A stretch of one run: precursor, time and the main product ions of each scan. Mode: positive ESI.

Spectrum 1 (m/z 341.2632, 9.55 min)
strong (>30%): 341.2657
medium (5-30%): 277.1985
weak (<5%): 121.1031 142.9361 160.9433 168.1416 188.1326 262.0476 298.0448 339.3395

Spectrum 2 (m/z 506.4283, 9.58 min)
strong (>30%): 113.1333 141.1675 163.0046 183.2083 265.2072 295.1427 300.0335 337.9492 506.4285
medium (5-30%): 498.2595

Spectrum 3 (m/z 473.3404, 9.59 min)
strong (>30%): 473.3401
medium (5-30%): 109.0370 122.0158 233.9046 303.0222 306.9068 375.1144 394.2639 437.2545 471.3809

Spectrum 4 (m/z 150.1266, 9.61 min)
strong (>30%): 150.1282
medium (5-30%): 119.0871

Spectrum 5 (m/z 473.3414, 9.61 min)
strong (>30%): 222.1101 270.1740 319.1159 351.9317 372.2024 411.9392 426.2899 471.2655 471.3567
medium (5-30%): 346.9513

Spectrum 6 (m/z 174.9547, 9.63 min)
strong (>30%): 133.9296
medium (5-30%): 113.9859 126.9664 130.0613 134.0744 135.9231 151.9443 174.9542
weak (<5%): 152.1707

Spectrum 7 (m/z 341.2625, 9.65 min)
strong (>30%): 341.2657
weak (<5%): 161.9722 172.9619 192.1852 218.9693 221.8791 260.0445 262.0614 280.9713 339.3496

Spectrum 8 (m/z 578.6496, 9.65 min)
strong (>30%): 163.1493 228.1095 281.1367 282.0473 288.9373 299.3503 325.3297 534.0307 537.2184 576.6794

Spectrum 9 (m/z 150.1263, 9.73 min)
strong (>30%): 91.0569 108.0597 119.0828
medium (5-30%): 137.9096

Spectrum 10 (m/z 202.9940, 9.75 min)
strong (>30%): 135.9951 142.0855 143.9730 145.9834 160.9504 178.9588 179.9816 196.9743
medium (5-30%): 117.9788 161.9694

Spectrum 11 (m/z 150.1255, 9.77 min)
strong (>30%): 108.0701 119.0883 150.1282

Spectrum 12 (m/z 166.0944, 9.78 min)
strong (>30%): 108.0661 124.0884 149.0681
medium (5-30%): 129.8730

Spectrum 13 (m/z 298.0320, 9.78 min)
strong (>30%): 148.0045 190.9927 262.0723 276.0355 298.0319
medium (5-30%): 173.1325 253.0316 255.9796 280.0683 296.2926

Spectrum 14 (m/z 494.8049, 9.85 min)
strong (>30%): 228.1241 318.7928 319.7888 408.7907 453.7653 453.7956 467.7299 471.7941 475.3916 489.7946

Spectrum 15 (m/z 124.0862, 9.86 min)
strong (>30%): 124.0880
weak (<5%): 106.0710

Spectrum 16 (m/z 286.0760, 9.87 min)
strong (>30%): 228.1198
medium (5-30%): 109.1004 227.1129 228.2006 229.1192 240.2319 245.1212 246.8777 261.9031 284.2985

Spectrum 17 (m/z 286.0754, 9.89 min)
strong (>30%): 228.1171
medium (5-30%): 132.0545 176.8539 204.0881 240.1130 242.1095 243.8904 245.8587 269.1445 284.3510

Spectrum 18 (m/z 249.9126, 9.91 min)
strong (>30%): 80.9487 90.9784 221.9191 249.9157
medium (5-30%): 90.9590 124.0843 164.1203 201.9121 204.9532 214.9025

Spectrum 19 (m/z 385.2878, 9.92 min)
strong (>30%): 385.2935
medium (5-30%): 190.9078 216.8568 254.0753 270.8003 299.0405 317.0129 320.9504 326.8412 328.1539

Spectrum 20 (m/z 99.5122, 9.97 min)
strong (>30%): 77.9979 82.9369 87.0040 88.0055 91.0088 96.0131 97.0097 98.0010
medium (5-30%): 74.9512 82.9993

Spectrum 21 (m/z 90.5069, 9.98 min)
strong (>30%): 78.0002 78.9989 83.9981 87.0051 88.0050 89.0032
medium (5-30%): 79.9965 82.9997 84.9937
weak (<5%): 87.0347

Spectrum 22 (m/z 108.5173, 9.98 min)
strong (>30%): 78.0019 87.0041 98.0152 99.9499
medium (5-30%): 77.0012 82.9975 86.0054 89.0079 90.9391 98.0369

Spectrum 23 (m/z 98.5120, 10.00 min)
strong (>30%): 77.9981 84.9957 87.0052
medium (5-30%): 78.9993 83.0017 83.9964 85.9449 88.0075 89.0022 90.0083

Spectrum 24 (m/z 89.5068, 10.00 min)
strong (>30%): 87.0047
medium (5-30%): 77.9988 78.9988 86.0077 88.0012

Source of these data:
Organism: Homo sapiens
MS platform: maXis
Preparation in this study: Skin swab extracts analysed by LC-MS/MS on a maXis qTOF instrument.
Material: skin swab extract
Dataset: skin swabs
